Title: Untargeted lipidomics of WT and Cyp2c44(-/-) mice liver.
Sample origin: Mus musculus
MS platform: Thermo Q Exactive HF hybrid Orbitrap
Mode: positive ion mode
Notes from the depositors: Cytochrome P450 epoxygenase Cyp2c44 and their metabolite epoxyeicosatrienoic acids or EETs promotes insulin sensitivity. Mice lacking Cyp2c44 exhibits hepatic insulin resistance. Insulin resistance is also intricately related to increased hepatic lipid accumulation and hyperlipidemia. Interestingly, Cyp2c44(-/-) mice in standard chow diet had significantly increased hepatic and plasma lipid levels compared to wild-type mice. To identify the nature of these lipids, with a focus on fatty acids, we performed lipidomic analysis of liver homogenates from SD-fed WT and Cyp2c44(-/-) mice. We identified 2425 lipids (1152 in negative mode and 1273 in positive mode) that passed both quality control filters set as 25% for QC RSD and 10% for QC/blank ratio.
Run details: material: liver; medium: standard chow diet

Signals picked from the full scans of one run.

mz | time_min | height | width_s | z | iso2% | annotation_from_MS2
894.756 | 9.81 | 3.4e8 | 8 | 1 | - |
818.725 | 9.81 | 1.3e8 | 6 | 1 | 18 |
303.232 | 9.81 | 1.8e7 | 13 | 1 | - |
870.756 | 9.82 | 4.0e8 | 7 | 1 | - |
844.740 | 9.82 | 2.6e8 | 6 | 1 | - |
792.709 | 9.82 | 4.8e7 | 5 | 1 | 16 |
766.694 | 9.82 | 1.4e7 | 5 | 1 | 15 | TG 44:1, C47H88O6 [M+NH4]+
946.785 | 9.84 | 4.5e8 | 6 | 1 | - |
920.772 | 9.85 | 9.0e8 | 7 | 1 | - |
948.799 | 9.88 | 2.4e8 | 8 | 1 | - |
908.772 | 9.88 | 3.6e7 | 6 | 1 | - | TG 55:7, C58H98O6 [M+NH4]+
999.820 | 9.88 | 1.5e7 | 5 | 1 | 26 |
922.785 | 9.90 | 7.1e8 | 5 | 1 | - |
896.771 | 9.90 | 4.8e8 | 9 | 1 | - |
858.756 | 9.90 | 7.8e7 | 5 | 1 | 18 |
884.772 | 9.90 | 5.3e7 | 5 | 1 | 21 |
974.816 | 9.90 | 5.3e7 | 5 | 1 | - | TG 60:9, C63H104O6 [M+NH4]+
832.740 | 9.90 | 3.5e7 | 5 | 1 | 20 | C52H98NO6+
934.787 | 9.90 | 3.3e7 | 5 | 1 | - | TG 57:8, C60H100O6 [M+NH4]+
806.724 | 9.90 | 1.6e7 | 4 | 1 | 15 | C50H96NO6+
898.786 | 9.93 | 5.7e8 | 8 | 1 | - |
872.772 | 9.95 | 9.3e8 | 6 | 1 | - |
846.757 | 9.95 | 3.7e8 | 7 | 1 | - | TG 50:3, C53H96O6 [M+NH4]+
820.740 | 9.95 | 1.3e8 | 6 | 1 | - |
794.725 | 9.97 | 3.2e7 | 6 | 1 | 19 |
924.801 | 10.02 | 5.4e8 | 5 | 1 | 24 |
860.772 | 10.02 | 1.8e8 | 4 | 1 | 19 | TG 51:3, C54H98O6 [M+NH4]+
950.816 | 10.02 | 1.6e8 | 5 | 1 | 24 |
886.787 | 10.02 | 1.2e8 | 4 | 1 | 20 | TG 53:4, C56H100O6 [M+NH4]+
834.756 | 10.02 | 8.7e7 | 4 | 1 | 19 |
976.832 | 10.02 | 3.6e7 | 4 | 1 | - | TG 60:8, C63H106O6 [M+NH4]+
912.802 | 10.02 | 2.4e7 | 4 | 1 | 20 |
808.741 | 10.02 | 2.4e7 | 4 | 1 | - |
936.802 | 10.02 | 2.0e7 | 4 | 1 | - |
900.802 | 10.05 | 7.1e8 | 6 | 1 | - |
874.787 | 10.10 | 1.1e9 | 7 | 1 | - |
848.772 | 10.10 | 6.5e8 | 6 | 1 | - | TG 50:2, C53H98O6 [M+NH4]+
822.756 | 10.10 | 1.8e8 | 5 | 1 | 17 | TG 48:1, C51H96O6 [M+NH4]+
796.740 | 10.11 | 4.2e7 | 4 | 1 | 15 | TG 46:0, C49H94O6 [M+NH4]+
714.619 | 10.11 | 1.4e7 | 4 | 1 | 18 | CE 22:6, C49H76O2 [M+NH4]+
